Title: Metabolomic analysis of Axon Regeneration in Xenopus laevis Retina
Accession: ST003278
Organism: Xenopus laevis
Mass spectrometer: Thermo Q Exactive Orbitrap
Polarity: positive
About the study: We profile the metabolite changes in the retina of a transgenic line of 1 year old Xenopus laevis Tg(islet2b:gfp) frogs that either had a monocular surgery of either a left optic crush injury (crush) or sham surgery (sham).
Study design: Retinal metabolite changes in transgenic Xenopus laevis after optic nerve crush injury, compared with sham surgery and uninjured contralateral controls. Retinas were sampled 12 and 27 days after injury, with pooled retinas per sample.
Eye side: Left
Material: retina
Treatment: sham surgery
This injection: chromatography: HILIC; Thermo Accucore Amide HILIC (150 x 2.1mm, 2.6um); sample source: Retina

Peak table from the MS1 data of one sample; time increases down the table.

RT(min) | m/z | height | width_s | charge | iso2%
3.73 | 271.2735 | 2.1e5 | 4 | 1 | -
3.73 | 318.2781 | 2.1e5 | 4 | - | -
3.73 | 228.2679 | 1.9e5 | 4 | 1 | -
3.73 | 296.2422 | 1.9e5 | 4 | - | -
3.73 | 328.2319 | 1.8e5 | 4 | 1 | -
3.73 | 312.2886 | 1.7e5 | 4 | - | -
3.73 | 132.1017 | 1.7e5 | 4 | - | -
3.73 | 79.9901 | 1.7e5 | 4 | - | -
3.73 | 114.1277 | 1.6e5 | 4 | - | -
3.73 | 337.1452 | 1.6e5 | 4 | 1 | -
3.73 | 566.3436 | 1.6e5 | 4 | 1 | -
3.73 | 123.0789 | 1.6e5 | 4 | - | -
3.73 | 183.1618 | 1.5e5 | 4 | - | -
3.73 | 277.1132 | 1.5e5 | 4 | - | -
3.73 | 69.0453 | 1.5e5 | 4 | - | -
3.73 | 144.9818 | 1.5e5 | 6 | - | -
3.73 | 296.2938 | 1.5e5 | 4 | - | -
3.73 | 331.2079 | 1.5e5 | 4 | - | -
3.73 | 270.2783 | 1.4e5 | 4 | - | -
3.73 | 101.1075 | 1.4e5 | 4 | - | -
3.73 | 326.3770 | 1.4e5 | 4 | 1 | -
3.73 | 210.1594 | 1.4e5 | 4 | - | -
3.73 | 166.1222 | 1.4e5 | 4 | - | -
3.73 | 81.0451 | 1.4e5 | 6 | - | -
3.73 | 215.1248 | 1.4e5 | 4 | - | -
3.73 | 250.2005 | 1.3e5 | 4 | - | -
3.73 | 284.3383 | 1.3e5 | 10 | - | -
3.73 | 577.4120 | 1.3e5 | 4 | - | -
3.73 | 212.1486 | 1.3e5 | 4 | - | -
3.73 | 148.0964 | 1.2e5 | 4 | - | -
3.73 | 537.3380 | 1.2e5 | 4 | - | -
3.73 | 129.1020 | 1.2e5 | 4 | - | -
3.73 | 342.3355 | 1.2e5 | 5 | - | -
3.73 | 372.2579 | 1.2e5 | 4 | 1 | -
3.73 | 316.3200 | 1.2e5 | 4 | - | -
3.82 | 104.1070 | 1.1e6 | 4 | - | -
3.83 | 298.3094 | 1.5e6 | 4 | 1 | -
3.83 | 146.1172 | 1.1e6 | 4 | - | -
3.83 | 141.1382 | 9.9e5 | 4 | 1 | -
3.83 | 88.1124 | 9.3e5 | 4 | - | -
3.83 | 105.1105 | 7.9e5 | 4 | - | -
3.83 | 300.3251 | 7.1e5 | 4 | 1 | -
3.83 | 139.1226 | 6.8e5 | 4 | 1 | -
3.83 | 79.9902 | 6.2e5 | 4 | - | -
3.83 | 282.3146 | 6.1e5 | 4 | 1 | 27
3.83 | 87.0920 | 5.9e5 | 4 | 1 | -
3.83 | 97.0762 | 5.8e5 | 4 | - | -
3.83 | 352.1812 | 5.7e5 | 4 | 1 | -
3.83 | 279.0924 | 5.2e5 | 4 | 1 | -
3.83 | 360.3612 | 5.2e5 | 4 | 1 | -
3.83 | 75.1003 | 4.5e5 | 4 | - | -
3.83 | 167.1538 | 4.3e5 | 4 | - | -
3.83 | 318.2912 | 4.0e5 | 4 | 1 | 32
3.83 | 195.1487 | 3.7e5 | 4 | 1 | -
3.83 | 273.1663 | 3.7e5 | 4 | 1 | -
3.83 | 95.0606 | 3.6e5 | 4 | - | -
3.83 | 155.1174 | 3.3e5 | 4 | - | -
3.83 | 203.1749 | 3.3e5 | 4 | - | -
3.83 | 87.1001 | 3.3e5 | 4 | - | -
3.83 | 353.1441 | 3.2e5 | 4 | 1 | -
3.83 | 305.1560 | 3.0e5 | 4 | 1 | -
3.83 | 285.2891 | 3.0e5 | 4 | 1 | -
3.83 | 263.0880 | 2.8e5 | 4 | 1 | -
3.83 | 217.1040 | 2.7e5 | 4 | - | -
3.83 | 158.1535 | 2.6e5 | 4 | 1 | -
3.83 | 127.1228 | 2.5e5 | 4 | - | -
3.83 | 346.3093 | 2.5e5 | 4 | 1 | -
3.83 | 153.1382 | 2.5e5 | 4 | - | -
3.83 | 118.0862 | 2.4e5 | 4 | - | -
3.83 | 313.1974 | 2.3e5 | 4 | 1 | -
3.83 | 69.0453 | 2.3e5 | 4 | - | -
3.83 | 143.1175 | 2.2e5 | 3 | - | -
3.83 | 313.3202 | 2.2e5 | 4 | 1 | -
3.83 | 261.1300 | 2.1e5 | 4 | - | -
3.83 | 349.1821 | 1.9e5 | 4 | - | -
3.83 | 208.1174 | 1.7e5 | 4 | - | -
3.83 | 228.2679 | 1.6e5 | 4 | 1 | -
3.83 | 324.1500 | 1.6e5 | 4 | - | -
3.83 | 493.3118 | 1.5e5 | 4 | 1 | -
3.83 | 102.0551 | 1.5e5 | 4 | - | -
3.83 | 101.1075 | 1.5e5 | 4 | - | -
3.83 | 116.1070 | 1.5e5 | 4 | - | -
3.83 | 271.2735 | 1.5e5 | 4 | 1 | -
3.83 | 378.1968 | 1.5e5 | 4 | 1 | -
3.83 | 314.3042 | 1.5e5 | 4 | - | -
3.83 | 103.0949 | 1.5e5 | 4 | - | -
3.83 | 393.2080 | 1.4e5 | 4 | 1 | -
3.83 | 132.1017 | 1.4e5 | 4 | - | -
3.83 | 166.1222 | 1.4e5 | 4 | - | -
3.83 | 129.1020 | 1.4e5 | 4 | - | -
3.83 | 328.2318 | 1.4e5 | 4 | - | -
3.83 | 193.1330 | 1.3e5 | 4 | - | -
3.83 | 277.1132 | 1.3e5 | 4 | 1 | -
3.83 | 296.2938 | 1.3e5 | 5 | - | -
3.83 | 331.2079 | 1.2e5 | 4 | - | -
3.83 | 318.2781 | 1.2e5 | 4 | - | -
3.83 | 312.2886 | 1.2e5 | 4 | - | -
3.83 | 537.3381 | 1.2e5 | 4 | 1 | -
3.96 | 139.1226 | 1.4e6 | 4 | 1 | -
3.96 | 102.1279 | 1.4e6 | 4 | - | -
3.96 | 105.1104 | 1.3e6 | 3 | - | -
3.96 | 95.0606 | 1.2e6 | 3 | 1 | -
3.96 | 300.3250 | 1.2e6 | 4 | 1 | -
3.96 | 158.1535 | 1.1e6 | 4 | 1 | -
3.96 | 282.3146 | 1.0e6 | 3 | 1 | 15
3.96 | 79.9901 | 9.8e5 | 3 | - | -
3.96 | 167.1538 | 8.9e5 | 4 | 1 | 5
3.96 | 352.1812 | 8.8e5 | 4 | 1 | -
3.96 | 279.0924 | 8.5e5 | 4 | 1 | -
3.96 | 360.3611 | 8.3e5 | 4 | 1 | -
3.96 | 87.1001 | 7.6e5 | 3 | - | -
3.96 | 318.2911 | 6.9e5 | 4 | 1 | 27
3.96 | 273.1663 | 6.8e5 | 4 | 1 | -
3.96 | 155.1174 | 6.7e5 | 4 | 1 | -
3.96 | 130.1588 | 6.7e5 | 4 | 1 | -
3.96 | 196.2054 | 6.6e5 | 4 | 1 | -
3.96 | 233.2005 | 6.6e5 | 4 | 1 | -
3.96 | 285.2890 | 5.9e5 | 4 | 1 | -
3.96 | 129.1020 | 5.8e5 | 4 | - | -
3.96 | 81.0451 | 5.8e5 | 3 | - | -
3.96 | 153.1382 | 5.7e5 | 4 | - | -
3.96 | 353.1441 | 5.4e5 | 4 | 1 | -
3.96 | 203.1748 | 5.4e5 | 4 | - | -
3.96 | 263.0880 | 5.3e5 | 4 | 1 | -
3.96 | 123.0789 | 5.3e5 | 4 | - | -
3.96 | 69.0453 | 5.2e5 | 3 | - | -
3.96 | 195.1486 | 5.1e5 | 4 | 1 | -
3.96 | 576.4086 | 5.0e5 | 4 | 1 | 3
3.96 | 127.1228 | 4.9e5 | 4 | - | -
3.96 | 305.1559 | 4.9e5 | 4 | - | -
3.96 | 344.2266 | 4.7e5 | 4 | 1 | -
3.96 | 143.1175 | 4.6e5 | 4 | 1 | -
3.96 | 313.1974 | 4.5e5 | 4 | 1 | -
3.96 | 217.1040 | 4.4e5 | 4 | 1 | -
3.96 | 620.4347 | 4.3e5 | 4 | 1 | -
3.96 | 532.3826 | 4.2e5 | 4 | 1 | -
3.96 | 166.1222 | 4.1e5 | 4 | - | -
3.96 | 114.1106 | 3.9e5 | 4 | - | -
3.96 | 388.2526 | 3.8e5 | 4 | 1 | -
3.96 | 182.1898 | 3.7e5 | 4 | 1 | -
3.96 | 300.2006 | 3.7e5 | 4 | - | -
3.96 | 664.4608 | 3.6e5 | 4 | 1 | -
3.96 | 261.1299 | 3.6e5 | 4 | - | -
3.96 | 346.3092 | 3.4e5 | 4 | 1 | -
3.96 | 101.1075 | 3.4e5 | 3 | - | -
3.96 | 313.3201 | 3.4e5 | 4 | 1 | -
3.96 | 308.2420 | 3.3e5 | 4 | 1 | -
3.96 | 193.1330 | 3.2e5 | 4 | - | -
3.96 | 208.1173 | 3.1e5 | 4 | - | -
3.96 | 183.1617 | 3.0e5 | 4 | - | -
3.96 | 349.1820 | 3.0e5 | 4 | 1 | -
3.96 | 116.1069 | 2.9e5 | 4 | - | -
3.96 | 228.2679 | 2.9e5 | 4 | - | -
3.96 | 114.1277 | 2.8e5 | 4 | 1 | -
3.96 | 488.3563 | 2.8e5 | 4 | 1 | -
3.96 | 331.2079 | 2.7e5 | 4 | 1 | -
3.96 | 115.1229 | 2.6e5 | 4 | - | -
3.96 | 277.1132 | 2.5e5 | 4 | 1 | -
3.96 | 493.3119 | 2.4e5 | 4 | 1 | -
3.96 | 393.2080 | 2.4e5 | 4 | 1 | -
3.96 | 336.2731 | 2.4e5 | 4 | 1 | -
3.96 | 271.2734 | 2.3e5 | 3 | 1 | -
3.96 | 342.3356 | 2.3e5 | 5 | 1 | -
3.96 | 324.1500 | 2.3e5 | 3 | 1 | -
3.96 | 314.3041 | 2.3e5 | 4 | - | -
3.96 | 132.1016 | 2.3e5 | 4 | - | -
3.96 | 144.9818 | 2.2e5 | 4 | - | -
3.96 | 210.1594 | 2.2e5 | 4 | - | -
3.96 | 432.2788 | 2.2e5 | 5 | 1 | -
3.96 | 144.1379 | 2.2e5 | 4 | - | -
3.96 | 299.3048 | 2.1e5 | 4 | - | -
3.96 | 168.1126 | 2.0e5 | 4 | - | -
3.96 | 182.1283 | 2.0e5 | 4 | - | -
3.96 | 537.3380 | 2.0e5 | 4 | 1 | -
3.96 | 196.1439 | 2.0e5 | 4 | - | -
3.96 | 296.2938 | 2.0e5 | 6 | 1 | -
3.96 | 318.2781 | 2.0e5 | 4 | - | -
3.96 | 476.3048 | 2.0e5 | 4 | - | -
3.96 | 210.1330 | 1.9e5 | 4 | - | -
3.96 | 240.1797 | 1.9e5 | 4 | - | -
3.96 | 242.2834 | 1.9e5 | 4 | - | -
3.96 | 99.0919 | 1.9e5 | 3 | - | -
3.96 | 328.2317 | 1.9e5 | 4 | - | -
3.96 | 312.2885 | 1.9e5 | 4 | - | -
3.96 | 270.2782 | 1.9e5 | 4 | - | -
3.96 | 708.4868 | 1.8e5 | 4 | 1 | -
3.96 | 337.1452 | 1.8e5 | 4 | - | -
3.96 | 296.2421 | 1.7e5 | 4 | 1 | -
3.96 | 148.0964 | 1.7e5 | 3 | - | -
3.96 | 270.3144 | 1.6e5 | 4 | - | -
3.96 | 368.4238 | 1.6e5 | 4 | 1 | -
3.96 | 119.1178 | 1.6e5 | 4 | - | -
3.96 | 326.3770 | 1.6e5 | 5 | - | -
3.96 | 581.3641 | 1.6e5 | 4 | 1 | -
3.96 | 90.0916 | 1.6e5 | 4 | - | -
3.96 | 444.3303 | 1.5e5 | 4 | 1 | -
3.96 | 155.1440 | 1.5e5 | 7 | - | -
3.96 | 437.2343 | 1.4e5 | 4 | - | -
3.96 | 378.1967 | 1.4e5 | 4 | - | -
3.96 | 255.1558 | 1.4e5 | 4 | - | -
3.96 | 520.3310 | 1.4e5 | 4 | - | -
3.96 | 522.3176 | 1.4e5 | 4 | - | -
3.96 | 285.3270 | 1.4e5 | 4 | - | -
3.96 | 597.3380 | 1.4e5 | 4 | - | -
3.96 | 212.1486 | 1.4e5 | 4 | - | -
3.96 | 160.1327 | 1.4e5 | 4 | - | -
3.96 | 116.1433 | 1.4e5 | 4 | - | -
3.96 | 527.2728 | 1.4e5 | 5 | - | -
3.96 | 566.3436 | 1.3e5 | 4 | 1 | 46
3.96 | 146.9799 | 1.3e5 | 7 | - | -
3.96 | 516.3879 | 1.3e5 | 4 | - | -
3.96 | 159.1123 | 1.3e5 | 4 | - | -
3.96 | 215.1247 | 1.3e5 | 5 | - | -
3.96 | 202.1795 | 1.3e5 | 4 | - | -
3.96 | 752.5130 | 1.2e5 | 4 | 1 | -
3.96 | 114.0662 | 1.2e5 | 4 | - | -
3.96 | 122.0963 | 1.2e5 | 4 | - | -
3.96 | 641.3641 | 1.2e5 | 6 | - | -
3.96 | 372.2579 | 1.2e5 | 4 | - | -
3.96 | 449.2858 | 1.2e5 | 4 | - | -
3.96 | 553.3120 | 1.2e5 | 7 | - | -
3.96 | 405.0518 | 1.2e5 | 5 | - | -
4.01 | 81.0452 | 3.7e5 | 4 | - | -
4.04 | 113.1072 | 7.9e5 | 3 | - | -
4.08 | 87.0920 | 1.6e6 | 4 | 1 | -
4.08 | 88.1124 | 1.6e6 | 4 | - | -
4.08 | 102.1279 | 1.3e6 | 3 | 1 | -
4.08 | 75.1003 | 1.2e6 | 4 | - | -
4.08 | 141.1382 | 1.2e6 | 4 | 1 | -
4.08 | 146.1172 | 1.2e6 | 4 | - | -
4.08 | 139.1226 | 1.0e6 | 4 | 1 | -
4.08 | 158.1535 | 9.9e5 | 4 | - | -
4.08 | 352.1813 | 9.6e5 | 4 | 1 | -
4.08 | 279.0925 | 9.3e5 | 4 | 1 | -
4.08 | 95.0606 | 8.2e5 | 4 | - | -
4.08 | 282.3146 | 7.7e5 | 4 | - | -
4.08 | 300.3251 | 7.7e5 | 4 | 1 | -
4.08 | 360.3612 | 7.2e5 | 4 | 1 | -
4.08 | 79.9902 | 6.7e5 | 3 | - | -
4.08 | 129.1020 | 6.2e5 | 4 | - | -
4.08 | 273.1663 | 6.0e5 | 4 | 1 | -
4.08 | 167.1538 | 6.0e5 | 4 | - | -
4.08 | 196.2054 | 5.8e5 | 4 | - | -
4.08 | 318.2912 | 5.5e5 | 4 | 1 | 34
4.08 | 130.1588 | 5.0e5 | 4 | 1 | -
4.08 | 353.1441 | 4.7e5 | 4 | 1 | -
4.08 | 81.0452 | 4.7e5 | 4 | - | -
4.08 | 263.0881 | 4.4e5 | 4 | - | -
4.08 | 576.4087 | 4.4e5 | 4 | 1 | -
4.08 | 620.4348 | 4.2e5 | 4 | 1 | -
4.08 | 532.3827 | 4.0e5 | 4 | 1 | -
4.08 | 285.2891 | 3.9e5 | 4 | - | -
4.08 | 313.1974 | 3.9e5 | 4 | 1 | -
4.08 | 344.2268 | 3.9e5 | 4 | 1 | -
4.08 | 155.1175 | 3.8e5 | 4 | - | -
4.08 | 305.1560 | 3.8e5 | 4 | - | -
4.08 | 182.1899 | 3.8e5 | 4 | 1 | -
4.08 | 203.1749 | 3.8e5 | 4 | - | -
4.08 | 233.2006 | 3.8e5 | 4 | 1 | -
4.08 | 168.1127 | 3.8e5 | 4 | - | -
4.08 | 143.1176 | 3.7e5 | 4 | - | -
4.08 | 69.0453 | 3.6e5 | 4 | - | -
4.08 | 388.2527 | 3.6e5 | 4 | 1 | -
4.08 | 300.2007 | 3.6e5 | 4 | 1 | -
4.08 | 123.0790 | 3.5e5 | 4 | - | -
4.08 | 153.1382 | 3.5e5 | 4 | - | -
4.08 | 308.2421 | 3.5e5 | 4 | - | -
4.08 | 195.1487 | 3.4e5 | 4 | - | -
4.08 | 217.1041 | 3.4e5 | 4 | - | -
4.08 | 182.1283 | 3.2e5 | 4 | - | -
4.08 | 324.1501 | 3.0e5 | 4 | 1 | -
4.08 | 488.3566 | 3.0e5 | 4 | 1 | -
4.08 | 127.1228 | 3.0e5 | 4 | - | -
4.08 | 166.1222 | 3.0e5 | 4 | - | -
4.08 | 101.1075 | 2.9e5 | 4 | - | -
4.08 | 193.1331 | 2.9e5 | 4 | - | -
4.08 | 432.2789 | 2.9e5 | 4 | - | -
4.08 | 99.0919 | 2.9e5 | 4 | - | -
4.08 | 349.1821 | 2.7e5 | 4 | - | -
4.08 | 664.4609 | 2.7e5 | 4 | 1 | -
4.08 | 313.3202 | 2.6e5 | 4 | - | -
4.08 | 346.3092 | 2.6e5 | 4 | - | -
4.08 | 183.1618 | 2.5e5 | 4 | - | -
4.08 | 114.1277 | 2.5e5 | 4 | - | -
4.08 | 261.1300 | 2.5e5 | 4 | - | -
4.08 | 141.1018 | 2.4e5 | 4 | - | -
4.08 | 336.2732 | 2.4e5 | 4 | 1 | -
4.08 | 115.1229 | 2.4e5 | 5 | - | -
4.08 | 228.2679 | 2.2e5 | 4 | - | -
4.08 | 116.1070 | 2.2e5 | 5 | - | -
4.08 | 240.1798 | 2.2e5 | 4 | - | -
4.08 | 168.1257 | 2.1e5 | 4 | - | -
4.08 | 144.1379 | 2.0e5 | 4 | - | -
4.08 | 493.3120 | 2.0e5 | 4 | - | -
4.08 | 393.2081 | 2.0e5 | 4 | - | -
4.08 | 708.4871 | 1.9e5 | 4 | 1 | -
4.08 | 331.2079 | 1.9e5 | 4 | - | -
4.08 | 90.0917 | 1.9e5 | 4 | - | -
4.08 | 85.0764 | 1.9e5 | 4 | - | -
4.08 | 159.1123 | 1.9e5 | 4 | - | -
4.08 | 476.3049 | 1.9e5 | 4 | - | -
4.08 | 210.1595 | 1.8e5 | 4 | - | -
4.08 | 328.2318 | 1.7e5 | 4 | - | -
4.08 | 537.3381 | 1.7e5 | 4 | - | -
4.08 | 566.3438 | 1.7e5 | 5 | - | -
4.08 | 277.1131 | 1.7e5 | 4 | 1 | -
4.08 | 296.2422 | 1.7e5 | 4 | - | -
4.08 | 270.3146 | 1.6e5 | 4 | - | -
4.08 | 109.0761 | 1.6e5 | 4 | - | -
4.08 | 581.3641 | 1.6e5 | 5 | - | -
4.08 | 144.9818 | 1.6e5 | 5 | - | -
4.08 | 271.2735 | 1.6e5 | 5 | - | -
4.08 | 250.2005 | 1.5e5 | 4 | - | -
4.08 | 378.1968 | 1.5e5 | 4 | - | -
4.08 | 326.3771 | 1.5e5 | 6 | - | -
4.08 | 202.1796 | 1.5e5 | 4 | - | -
4.08 | 160.1328 | 1.5e5 | 4 | - | -
4.08 | 212.1487 | 1.4e5 | 4 | - | -
4.08 | 520.3311 | 1.4e5 | 4 | 1 | -
4.08 | 270.2783 | 1.4e5 | 6 | - | -
4.08 | 437.2344 | 1.4e5 | 4 | - | -
4.08 | 296.2938 | 1.4e5 | 5 | - | -
4.08 | 116.1434 | 1.4e5 | 4 | - | -
4.08 | 242.2835 | 1.3e5 | 5 | - | -
4.08 | 315.2633 | 1.3e5 | 5 | - | -
4.08 | 472.3617 | 1.3e5 | 4 | - | -
4.08 | 389.1764 | 1.2e5 | 4 | 1 | -
4.08 | 610.3698 | 1.2e5 | 4 | - | -
4.08 | 368.4239 | 1.2e5 | 5 | - | -
4.08 | 73.0765 | 1.2e5 | 4 | - | -
4.08 | 654.3957 | 1.2e5 | 4 | - | -
4.20 | 105.0424 | 1.5e6 | 4 | - | -
4.20 | 97.0762 | 1.3e6 | 4 | 1 | -
4.20 | 332.3299 | 1.0e6 | 4 | 1 | -
4.20 | 256.2990 | 9.4e5 | 4 | 1 | -
4.20 | 337.1451 | 9.3e5 | 4 | 1 | -
4.20 | 304.2988 | 8.8e5 | 4 | 1 | -
4.20 | 88.1124 | 8.4e5 | 4 | - | -
4.20 | 210.1329 | 7.6e5 | 3 | - | -
4.20 | 168.1257 | 7.3e5 | 4 | 1 | 29
4.20 | 102.1279 | 7.2e5 | 4 | 1 | -
4.20 | 298.3094 | 6.4e5 | 4 | 1 | -
4.20 | 105.1105 | 5.5e5 | 4 | - | -
4.20 | 87.0920 | 4.9e5 | 4 | 1 | -
4.20 | 95.0606 | 4.8e5 | 4 | - | -
4.20 | 352.1812 | 4.2e5 | 4 | 1 | -
4.20 | 146.1171 | 4.0e5 | 4 | - | -
4.20 | 139.1226 | 3.9e5 | 3 | 1 | -
4.20 | 212.1517 | 3.4e5 | 4 | - | -
4.20 | 87.1001 | 2.9e5 | 4 | - | -
4.20 | 282.3146 | 2.7e5 | 4 | - | -
4.20 | 300.3250 | 2.7e5 | 4 | 1 | -
4.20 | 123.0789 | 2.2e5 | 4 | - | -
4.20 | 167.1538 | 2.0e5 | 4 | - | -
4.20 | 318.2911 | 2.0e5 | 4 | - | -
4.20 | 360.3611 | 2.0e5 | 4 | 1 | -
4.20 | 129.1020 | 1.9e5 | 4 | - | -
4.20 | 79.9901 | 1.8e5 | 4 | - | -
4.20 | 263.0880 | 1.7e5 | 4 | - | -
4.20 | 103.0949 | 1.7e5 | 4 | - | -
4.20 | 203.1748 | 1.7e5 | 5 | - | -
4.20 | 183.1618 | 1.6e5 | 4 | - | -
4.20 | 85.0764 | 1.6e5 | 4 | - | -
4.20 | 168.1127 | 1.6e5 | 4 | - | -
4.20 | 176.1388 | 1.6e5 | 4 | - | -
4.20 | 305.1560 | 1.5e5 | 4 | - | -
4.20 | 353.1441 | 1.5e5 | 4 | 1 | -
4.20 | 388.2527 | 1.5e5 | 4 | - | -
4.20 | 99.0919 | 1.5e5 | 4 | - | -
4.20 | 102.0551 | 1.4e5 | 4 | - | -
4.20 | 160.1327 | 1.4e5 | 4 | - | -
4.20 | 88.0760 | 1.4e5 | 4 | - | -
4.20 | 300.2006 | 1.2e5 | 4 | - | -
4.20 | 227.1877 | 1.2e5 | 4 | - | -
4.20 | 214.1488 | 1.2e5 | 4 | - | -
4.20 | 101.1075 | 1.2e5 | 4 | - | -
4.29 | 146.1172 | 8.4e5 | 5 | 1 | -
4.29 | 282.3147 | 6.5e5 | 5 | 1 | -
4.29 | 203.1749 | 3.9e5 | 5 | - | -
4.29 | 179.0348 | 3.9e5 | 5 | - | -
4.29 | 167.1539 | 3.4e5 | 5 | 1 | -
4.29 | 144.9818 | 2.8e5 | 5 | - | -
4.29 | 162.0082 | 2.3e5 | 7 | - | -
4.29 | 285.2892 | 2.0e5 | 5 | - | -
4.29 | 158.1535 | 2.0e5 | 6 | - | -
4.29 | 217.1041 | 1.8e5 | 5 | - | -
4.29 | 181.0329 | 1.6e5 | 6 | - | -
4.29 | 312.2886 | 1.4e5 | 6 | - | -
4.29 | 155.1175 | 1.4e5 | 5 | - | -
4.29 | 296.2938 | 1.3e5 | 7 | - | -
4.29 | 146.9800 | 1.2e5 | 6 | - | -
4.30 | 139.1226 | 5.6e5 | 4 | 1 | -
4.30 | 176.1389 | 5.3e5 | 5 | 1 | -
4.30 | 102.1279 | 5.1e5 | 5 | 1 | -
4.30 | 273.1664 | 2.9e5 | 6 | 1 | -
4.30 | 313.1974 | 2.3e5 | 6 | 1 | -
4.30 | 127.1228 | 2.0e5 | 6 | - | -
4.30 | 331.2080 | 1.2e5 | 6 | - | -
4.32 | 212.1518 | 1.3e6 | 5 | 1 | 31
4.32 | 105.0425 | 1.3e6 | 4 | 1 | -
